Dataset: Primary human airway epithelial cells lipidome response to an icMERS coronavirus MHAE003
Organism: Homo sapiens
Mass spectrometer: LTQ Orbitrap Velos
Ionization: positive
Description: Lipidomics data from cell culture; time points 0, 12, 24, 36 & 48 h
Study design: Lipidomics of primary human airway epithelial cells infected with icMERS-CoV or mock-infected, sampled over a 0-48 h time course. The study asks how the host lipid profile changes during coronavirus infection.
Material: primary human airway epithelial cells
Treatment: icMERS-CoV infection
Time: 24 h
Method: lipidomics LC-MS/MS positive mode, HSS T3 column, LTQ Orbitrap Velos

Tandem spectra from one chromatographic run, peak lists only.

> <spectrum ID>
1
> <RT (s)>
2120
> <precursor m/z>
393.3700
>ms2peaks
	376.4482	999
	109.1232	113
	149.1477	59
	377.2230	45
	207.1842	40
	155.1476	37
	239.3018	31
	221.2302	26
	308.3782	24

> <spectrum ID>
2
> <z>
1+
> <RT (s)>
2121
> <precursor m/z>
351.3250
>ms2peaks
	137.1320	999
	183.1374	972
	123.1165	828
	109.1009	823
	95.0853	739
	333.3141	582
	351.3219	555
	151.1477	484
	97.1010	440
	141.0906	426
	113.0594	423
	111.1166	342
	179.1789	313
	165.1633	305
	165.1270	264
	249.2205	235
	207.1738	230
	221.1892	229
	179.1425	221
	197.1528	199
	137.0954	197
	315.3035	180
	193.1578	163
	263.2357	146
	151.1112	145
	221.2256	138
	155.1064	136
	231.2096	135

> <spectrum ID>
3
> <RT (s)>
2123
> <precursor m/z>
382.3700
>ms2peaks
	116.1203	999
	365.3552	919
	366.0500	116
	353.3614	101
	335.6873	89
	338.7177	88
	130.1313	88
	139.0508	63
	123.1227	54
	142.1832	53
	109.1466	47
	253.0664	47

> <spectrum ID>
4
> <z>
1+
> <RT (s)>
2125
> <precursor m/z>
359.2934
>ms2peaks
	149.0997	999
	191.2346	774
	201.1993	497
	257.2491	403
	247.2850	371
	163.1621	282
	187.1812	184
	121.1192	172
	111.0333	156
	97.1176	143
	217.9659	125
	343.1810	111

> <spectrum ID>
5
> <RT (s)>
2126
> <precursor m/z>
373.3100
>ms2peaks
	355.4166	999
	187.1814	654
	357.1801	326
	201.1382	257
	205.1778	255
	356.3748	171
	275.3215	131
	219.2587	130
	289.3001	129
	149.1959	121
	247.2668	121
	177.2022	98
	191.2009	96
	159.1438	82
	123.1284	73
	203.1505	64
	259.3123	61
	312.3040	59
	263.3237	53
	121.1431	35
	285.3073	32

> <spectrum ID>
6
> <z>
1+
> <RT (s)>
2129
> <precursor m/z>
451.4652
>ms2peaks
	395.4488	999
	123.1073	229
	351.3375	215
	329.3777	197
	353.3354	160
	423.7237	126
	137.1805	113
	418.6933	97
	167.1573	87
	153.1911	78
	193.1976	72
	381.4699	71
	339.4059	69
	197.2448	67
	135.1332	66
	165.1484	66
	231.1232	65
	163.1940	65

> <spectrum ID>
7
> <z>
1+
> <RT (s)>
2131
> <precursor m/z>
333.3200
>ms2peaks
	207.2612	999
	231.2733	811
	151.1522	620
	193.2142	611
	221.2724	541
	205.2458	515
	235.2765	496
	263.3105	437
	111.1224	434
	163.2023	420
	179.2121	412
	316.2844	373
	109.1279	308
	97.1209	272
	245.3050	270
	203.2350	270
	95.0886	254
	291.3312	159
	273.2823	135
	305.3612	124
	221.9281	83

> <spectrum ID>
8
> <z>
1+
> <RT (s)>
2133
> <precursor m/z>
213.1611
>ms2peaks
	153.1688	999
	153.8821	134
	113.1211	90
	156.2031	89
	167.2102	46
	151.1723	12
	196.9638	10

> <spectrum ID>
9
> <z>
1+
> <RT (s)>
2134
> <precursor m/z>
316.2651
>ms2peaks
	299.3288	999
	232.2621	809
	292.9846	671
	252.1091	549
	204.1230	480
	88.1137	458
	274.3158	446
	190.9735	364
	124.8661	354
	180.0392	339
	241.2113	329
	285.2501	326
	256.2631	308
	233.2912	273
	153.2021	259
	280.3082	216
	236.8328	213
	201.2594	164
	181.1256	163
	111.1036	161
	182.7816	147
	158.0392	145
	236.0967	144
	252.9207	143

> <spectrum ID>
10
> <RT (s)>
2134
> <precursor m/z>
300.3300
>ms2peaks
	282.3149	999
	140.1431	561
	236.1185	434
	218.1091	259
	263.7319	232

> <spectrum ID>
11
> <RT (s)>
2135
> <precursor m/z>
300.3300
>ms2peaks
	283.3286	999
	264.0958	494
	292.1460	428
	240.2567	197
	244.2476	170
	217.2668	165
	284.1269	143
	257.0013	129
	272.0899	114
	216.1783	112
	256.2292	96
	271.3407	96
	212.2120	95
	72.1015	91
	136.1135	85
	210.2449	77
	214.2431	64
	291.0512	61
	265.1971	47
	206.2642	46

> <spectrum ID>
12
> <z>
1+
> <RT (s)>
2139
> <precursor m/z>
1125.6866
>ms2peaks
	1108.0266	999
	1013.9832	590
	1065.9357	494
	1040.6091	478
	1109.1499	393
	860.9896	345
	467.4762	277
	675.3398	274
	980.3662	250
	909.7772	249
	724.5486	245
	551.3748	237
	788.6309	231
	993.7935	220
	1090.4048	199
	776.5549	196
	761.9202	193
	642.8263	193
	1006.5007	184
	699.9282	183
	1044.0305	183
	1079.0958	179
	995.8064	176
	1059.0580	174
	1013.0593	172
	771.8939	170
	876.8529	165
	519.5214	154

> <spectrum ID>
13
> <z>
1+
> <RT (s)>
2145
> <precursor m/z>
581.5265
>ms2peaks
	563.6115	999
	354.4070	971
	564.6512	567
	525.4640	394
	562.7402	309
	523.6017	262
	493.5878	244
	536.6370	183
	521.5864	168
	535.6586	162
	546.6859	126
	520.9772	118
	522.6256	118
	545.5930	103
	496.3858	93
	311.3602	90
	518.5881	88
	524.7271	80
	537.7728	75
	549.6507	62
	228.2486	62
	508.6524	56
	337.4139	54
	517.7502	49
	436.5282	47
	464.5637	46
	526.2316	45
	441.5428	45

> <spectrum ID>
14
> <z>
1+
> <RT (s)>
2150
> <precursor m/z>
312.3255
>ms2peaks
	294.3452	999
	295.1895	222
	270.3377	62
	200.2520	48
	234.2847	35
	124.1648	28
	125.1555	26
	185.2194	26
	281.8477	25
	152.1789	24
	255.1952	24
	179.2216	22
	249.1143	21
	186.2279	20

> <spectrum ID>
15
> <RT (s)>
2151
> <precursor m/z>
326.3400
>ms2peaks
	309.3732	999
	140.1100	99
	109.1149	88
	191.2300	82
	295.1890	73
	149.1416	72
	112.1294	69
	197.0456	67
	285.0478	67

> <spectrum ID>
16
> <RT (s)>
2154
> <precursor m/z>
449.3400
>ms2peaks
	393.4570	999
	123.1512	770
	433.3076	325
	165.2160	283
	390.4783	225
	323.3838	178
	111.1247	166
	418.6595	149

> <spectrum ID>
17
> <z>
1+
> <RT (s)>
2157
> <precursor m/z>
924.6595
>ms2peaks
	227.1999	999
	283.2625	175
	171.1375	174
	111.0438	28

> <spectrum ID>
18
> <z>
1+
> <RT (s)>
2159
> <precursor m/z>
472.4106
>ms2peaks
	455.5044	999
	248.2514	438
	416.4626	409
	230.2646	232
	415.4894	200
	426.4679	149
	437.5295	136
	436.6983	110
	204.2442	104
	428.4747	104
	387.3689	104
	413.4565	100
	438.7006	91
	346.3966	83
	216.2639	79
	442.6791	71
	345.3658	66
	217.1640	66
	332.3490	64
	457.4546	64
	149.1017	61
	386.4212	60
	425.2526	50
	165.1484	48

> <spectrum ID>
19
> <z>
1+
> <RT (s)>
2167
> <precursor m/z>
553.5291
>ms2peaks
	535.6231	999
	497.5048	685
	536.6417	405
	534.7773	300
	495.6672	192
	493.5968	174
	508.7102	136
	521.6846	104
	494.7066	97
	509.5612	72
	523.5129	69
	489.4045	64
	507.6945	59
	538.4279	49
	451.5342	49
	468.7344	48
	492.8999	47
	525.8151	45
	524.7821	45
	317.3945	44
	518.6938	43
	477.6997	42
	310.6954	39
	440.5152	37
	481.5754	37
	511.6567	37
	459.3928	34
	520.7547	32

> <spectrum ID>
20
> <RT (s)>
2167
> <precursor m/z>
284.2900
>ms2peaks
	284.2941	999
	284.3298	152
	283.2627	102
	283.3177	20
	284.2337	11
	284.2128	8
	284.1555	6
	284.1872	5

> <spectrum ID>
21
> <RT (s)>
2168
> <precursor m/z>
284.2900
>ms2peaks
	166.1993	999
	225.2757	640
	223.2740	561
	242.1155	534
	224.2555	501
	184.1644	337
	129.0788	313
	124.1002	301
	121.0519	277
	140.1118	271
	257.0726	259
	152.1417	247
	252.2303	242
	196.2485	218
	268.0732	198
	242.9438	181

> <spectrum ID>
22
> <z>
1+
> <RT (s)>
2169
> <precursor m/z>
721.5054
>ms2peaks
	184.0727	999
	551.3293	81
	95.0858	54
	618.4774	52
	184.0295	45
	504.0835	44
	342.2393	44
	487.3613	43
	254.0100	42
	596.8966	40
	613.2914	40
	350.2982	39
	231.9651	39
	323.1088	38
	506.8877	37
	161.8301	37
	459.8279	37

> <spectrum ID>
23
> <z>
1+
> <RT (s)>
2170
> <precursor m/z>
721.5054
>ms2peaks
	703.7417	999
	702.8965	683
	663.7339	496
	609.6338	472
	623.8035	363
	184.1284	311
	704.6842	309
	661.8073	286
	689.8984	240
	597.8192	238
	662.7350	238
	675.9358	198
	645.8519	182
	608.7107	173
	589.6680	166
	497.5237	145
	677.7531	136
	185.1477	124
	465.5548	123
	660.8282	119
	577.6935	116
	676.7390	114
	533.7133	108
	665.7614	106
	664.8152	101
	491.7238	100
	657.8596	98
	634.6892	97

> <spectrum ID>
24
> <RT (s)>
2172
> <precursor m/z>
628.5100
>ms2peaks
	610.7336	999
	542.6880	395
	516.5734	309
	613.7498	260
	473.5665	241
	598.7712	170
	501.6662	134
	488.6669	100
	475.7359	97
	611.6942	82
	474.5716	62
	572.7000	61
	517.7276	50
	546.6660	45
	489.6544	43
	506.6895	41
	543.7060	36
	556.7833	34
	541.7362	33
	595.8776	29
	569.6061	25
	499.7039	15
	528.7070	14
	614.8724	14
	500.8255	13
	527.8149	13
	555.7425	12
	612.6161	12

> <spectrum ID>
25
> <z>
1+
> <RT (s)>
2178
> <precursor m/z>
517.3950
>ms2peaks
	431.5069	999
	487.5578	423
	364.4204	227
	461.4857	218
	499.5724	86
	363.4066	74
	362.4050	72
	390.4367	53
	430.6514	37
	388.4419	32
	444.5090	28
	432.4051	20
	360.4336	20
	445.5135	16
	462.1725	15
	500.5779	14
	377.4310	13
	435.4867	12
	443.4444	12
	502.6651	11

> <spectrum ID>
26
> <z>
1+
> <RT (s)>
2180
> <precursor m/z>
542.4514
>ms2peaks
	499.5664	999
	486.5394	500
	524.6819	381
	512.6873	309
	430.5215	157
	457.2116	155
	525.5889	142
	441.5242	136
	485.5860	89
	527.6823	79
	455.7767	79
	479.6581	76
	507.5521	71
	403.4649	69
	471.5297	67
	526.6396	66
	523.6415	48
	431.5171	40
	484.6615	37
	500.5766	36
	468.5477	33
	510.6002	30
	487.5642	29
	400.3746	27
	461.6928	26
	506.6534	26
	344.3530	23
	495.5104	23

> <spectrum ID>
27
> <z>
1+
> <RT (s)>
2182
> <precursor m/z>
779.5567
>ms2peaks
	761.9059	999
	664.7863	432
	719.8196	325
	761.2072	254
	638.8972	191
	681.8884	170
	663.9340	155
	667.8158	148
	721.9089	142
	655.8807	135
	720.8126	119
	705.8597	115
	649.3043	115
	680.8735	113
	745.9238	112
	558.8669	105
	647.7200	104
	745.0455	102
	285.2434	97
	744.0038	97
	576.7905	95
	492.7372	93
	475.4807	86
	665.5386	86
	683.8914	85
	622.0365	84
	762.9841	80
	736.7473	78

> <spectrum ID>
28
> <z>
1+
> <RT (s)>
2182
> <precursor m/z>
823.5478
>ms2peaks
	805.7969	999
	763.8057	672
	764.8320	438
	707.7427	327
	711.8318	291
	629.7177	193
	791.6165	186
	710.8090	166
	739.1805	163
	765.9165	148
	473.5262	146
	749.8750	134
	532.7037	131
	807.0342	130
	575.8688	125
	685.7084	122
	467.0107	112
	737.6556	111
	814.7867	104
	691.8192	96
	812.7925	93
	758.7908	91
	729.6875	91
	779.8914	89
	693.5327	86
	767.6490	80
	789.9464	77
	374.3078	77

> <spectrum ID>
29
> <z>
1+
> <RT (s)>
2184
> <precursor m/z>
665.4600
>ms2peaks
	609.5693	999
	608.7346	326
	553.5232	164
	552.5461	80
	610.2203	64
	607.7826	39
	647.7231	22
	551.5767	12

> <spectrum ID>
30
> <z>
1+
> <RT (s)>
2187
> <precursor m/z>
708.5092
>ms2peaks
	551.3273	999
	495.2644	560
	607.3895	376
	184.0729	191
	439.2019	157
	185.0761	18
	647.5574	17
	648.5561	11

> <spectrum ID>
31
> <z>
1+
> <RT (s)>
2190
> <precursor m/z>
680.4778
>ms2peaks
	624.6014	999
	662.7306	440
	663.6576	334
	623.7946	173
	620.6635	161
	617.7045	150
	622.7546	129
	661.8528	127
	606.7641	93
	568.4841	90
	595.2914	90
	645.8269	86
	605.7469	78
	644.5620	74
	567.6276	67
	621.7739	63
	491.6682	60
	619.6671	57
	635.0071	51
	582.5324	46
	593.6155	42
	548.4157	40
	592.8447	40
	648.7816	39
	591.8039	38
	643.6841	36
	635.8432	36
	309.2690	36

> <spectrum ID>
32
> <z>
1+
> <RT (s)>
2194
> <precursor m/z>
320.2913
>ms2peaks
	164.2052	999
	235.2332	128
	231.1749	79
	164.9837	79
	135.1066	77
	166.1447	77
	138.1322	57
	221.2141	53
	284.7471	44

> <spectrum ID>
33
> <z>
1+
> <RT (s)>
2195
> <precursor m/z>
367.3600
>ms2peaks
	137.1764	999
	311.3856	607
	335.4170	450
	139.1614	321
	283.2783	314
	163.2018	313
	129.0937	290
	125.1690	272
	339.4070	263
	151.1846	217
	265.1588	125
	171.2037	107
	135.0854	96

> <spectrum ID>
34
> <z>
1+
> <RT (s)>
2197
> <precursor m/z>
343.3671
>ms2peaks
	189.2112	999
	326.3332	530
	243.3090	449
	221.2528	417
	327.7368	416
	231.0269	379
	286.3562	227
	173.1331	191
	119.1391	181
	261.0889	181
	131.0612	180
	258.1912	178
	171.0799	167
	269.2754	145
	307.3316	141
	133.1726	131
	211.0783	130

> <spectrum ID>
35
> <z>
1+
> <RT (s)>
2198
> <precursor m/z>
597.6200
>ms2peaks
	579.6794	999
	489.4853	337
	505.4960	333
	487.4719	237
	541.2799	180
	580.6782	137
	341.2740	114
	251.1327	86
	301.0645	81
	578.8692	71
	201.2348	45
	537.5638	41
	539.6636	38
	228.2431	32
	506.2780	30
	485.5042	28
	249.1796	22
	231.2433	22
	534.6427	21
	551.6425	21
	269.3138	19
	495.6519	18
	552.7802	18
	509.4970	15
	523.6343	15
	565.8394	15
	458.6775	14
	542.1663	14

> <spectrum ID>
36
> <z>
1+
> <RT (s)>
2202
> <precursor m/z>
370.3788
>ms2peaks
	328.9927	999
	298.3665	362
	195.1832	211
	293.1411	200
	269.1145	156
	149.1480	150
	325.8914	149
	295.2406	141
	312.2879	121
	161.2028	119
	199.0464	114
	198.2037	97
	315.1673	97

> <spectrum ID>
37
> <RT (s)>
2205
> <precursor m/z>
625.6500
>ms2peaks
	565.7679	999
	607.7095	656
	569.4811	414
	315.0952	346
	551.7466	346
	493.6715	228
	567.7392	152
	608.6025	138
	507.6538	82
	579.6315	73
	562.8206	71
	537.7702	60
	580.7923	56
	593.8430	51
	523.4894	51
	566.8258	46
	509.6604	45
	513.5499	44
	549.7714	44
	522.1142	43
	581.6218	40
	589.7673	38
	616.4291	37
	495.3723	35
	477.7050	33
	505.6053	33
	295.3478	32
	610.6602	31

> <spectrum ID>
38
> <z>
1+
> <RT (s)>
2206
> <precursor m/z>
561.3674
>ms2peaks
	543.5970	999
	475.4529	928
	542.8856	125
	476.1609	50
	419.4316	27
	544.6212	25
	504.8021	17
	474.1664	16
	542.0343	15
	503.6642	12
	505.5546	10

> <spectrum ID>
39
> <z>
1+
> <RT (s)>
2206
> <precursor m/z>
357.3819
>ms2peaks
	213.2397	999
	185.2088	867
	184.2051	794
	212.2365	663
	241.2707	406
	339.3795	326
	156.1740	322
	157.1776	238
	296.3288	203
	340.3841	172
	240.2679	164
	272.2942	163
	214.2431	145
	302.1858	138
	285.3343	115
	186.2126	111
	286.3388	92
	302.3296	91
	315.3793	78
	298.3086	78
	137.9700	73
	104.8806	65

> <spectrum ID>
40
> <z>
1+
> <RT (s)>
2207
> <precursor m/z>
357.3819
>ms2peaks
	340.4208	999
	341.4016	557
	314.3206	245
	241.2332	88
	303.3629	85
	289.2974	65
	190.0074	61
	135.0684	51
	149.0851	48
	243.0601	45
	323.3970	42
	288.2169	40
	205.0976	36
	316.3865	33
	315.3251	30

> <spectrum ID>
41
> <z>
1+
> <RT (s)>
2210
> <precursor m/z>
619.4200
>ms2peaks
	601.6726	999
	559.6938	315
	561.6309	268
	602.8035	247
	573.6030	189
	507.6823	185
	587.6904	150
	574.5810	138
	563.7917	136
	545.5300	115
	506.6667	98
	600.7408	85
	534.4575	78
	583.6562	72
	557.8074	70
	531.5814	70
	562.9931	68
	546.8445	63
	451.5218	59
	556.7217	56
	591.9136	48
	585.7449	48
	560.5842	47
	503.7633	45
	543.7229	45
	421.2505	45

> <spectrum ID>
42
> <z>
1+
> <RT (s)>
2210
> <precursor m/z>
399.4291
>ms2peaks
	299.3130	999
	381.4163	807
	255.2879	198
	343.2502	155
	199.1601	115
	217.2502	49
	329.3823	48
	371.6862	36
	340.3622	29
	367.4073	29
	344.3493	28
	297.1847	28
	149.1474	26
	287.3321	22
	311.2348	21
	390.1790	19
	205.0923	17
	383.4549	17

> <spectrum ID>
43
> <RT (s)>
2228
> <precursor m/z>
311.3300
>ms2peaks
	255.2427	999
	269.3184	825
	97.1351	491
	227.2650	457
	163.1523	442
	254.1498	380
	121.1340	363
	252.1471	298
	228.1502	252
	276.3157	177
	149.0622	146
	101.0729	142
	233.7803	141
	150.0227	126
	169.1255	126
	201.2197	98
	246.9570	97
	197.8074	96
	139.1319	94
	187.1843	76

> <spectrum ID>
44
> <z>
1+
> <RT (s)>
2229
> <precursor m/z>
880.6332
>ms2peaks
	227.2278	999
	863.8495	132
	283.3307	127
	227.9196	85
	862.8619	39
	793.6642	16
	769.0046	15
	821.7649	14
	513.5594	12
	844.7864	11
	862.0551	10
	822.8658	10

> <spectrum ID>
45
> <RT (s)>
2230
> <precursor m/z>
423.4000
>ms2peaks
	140.1042	999
	405.4947	513
	367.3788	311
	406.4264	130
	108.0927	57
	408.4782	52
	387.4643	43
	407.4800	27
	155.1535	27
	99.1166	27
	137.0980	26
	98.0767	23
	349.4278	23
	123.1426	21
	367.9876	18
	165.1633	15
	255.2429	15
	311.2988	14
	95.1305	14
	153.1841	14
	331.3982	11
	379.3998	11
	381.4265	11
	195.2476	11
	109.0929	10

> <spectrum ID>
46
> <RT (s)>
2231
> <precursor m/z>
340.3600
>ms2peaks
	99.1254	999
	125.1600	842
	243.2545	570
	240.2954	555
	191.2149	510
	276.2754	457
	324.9646	435
	219.0731	425
	135.1791	390

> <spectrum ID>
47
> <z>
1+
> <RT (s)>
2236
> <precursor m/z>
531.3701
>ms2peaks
	513.5798	999
	512.8787	87
	475.4715	78
	457.4427	74
	514.5373	41
	486.5614	28
	474.6543	24
	485.6590	19
	495.5031	14
	496.5961	13
	499.6532	12

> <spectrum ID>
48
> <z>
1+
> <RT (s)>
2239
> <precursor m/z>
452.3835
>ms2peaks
	435.4919	999
	433.5292	758
	392.4633	253
	396.4555	250
	317.3408	187
	168.1682	156
	169.2086	155
	422.6597	85
	352.6914	76
	409.7641	55
	141.1733	54
	366.7371	48
	113.1341	42

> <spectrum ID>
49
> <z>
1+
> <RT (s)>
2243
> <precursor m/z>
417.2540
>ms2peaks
	361.3642	999
	277.3144	199
	400.3514	161
	235.2617	143
	305.3427	142
	319.3627	112
	221.2005	110
	362.0907	101
	132.1286	82
	347.2550	81
	203.1698	62
	179.2164	58
	217.2739	48
	149.1417	45
	287.2836	43
	109.0947	32
	205.2532	29
	301.3361	29
	334.3574	23
	293.2419	23

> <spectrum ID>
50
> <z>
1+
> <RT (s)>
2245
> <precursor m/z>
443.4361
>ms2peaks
	387.4134	999
	375.4601	936
	408.4854	913
	427.1875	632
	385.4639	482
	407.4645	448
	233.2348	415
	424.6599	397
	401.3805	350
	149.1305	286
	413.6750	236
	321.3964	233
	331.4094	196
	217.2077	167
	247.2795	154
	257.2919	149
	388.2371	139
	193.0886	128
	353.6507	114
	299.3533	113

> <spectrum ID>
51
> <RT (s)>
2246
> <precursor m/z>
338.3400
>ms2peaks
	151.1855	999
	280.3090	909
	207.2510	470
	295.9079	342
	235.2852	276
	179.1878	273
	250.2693	266
	297.2585	246
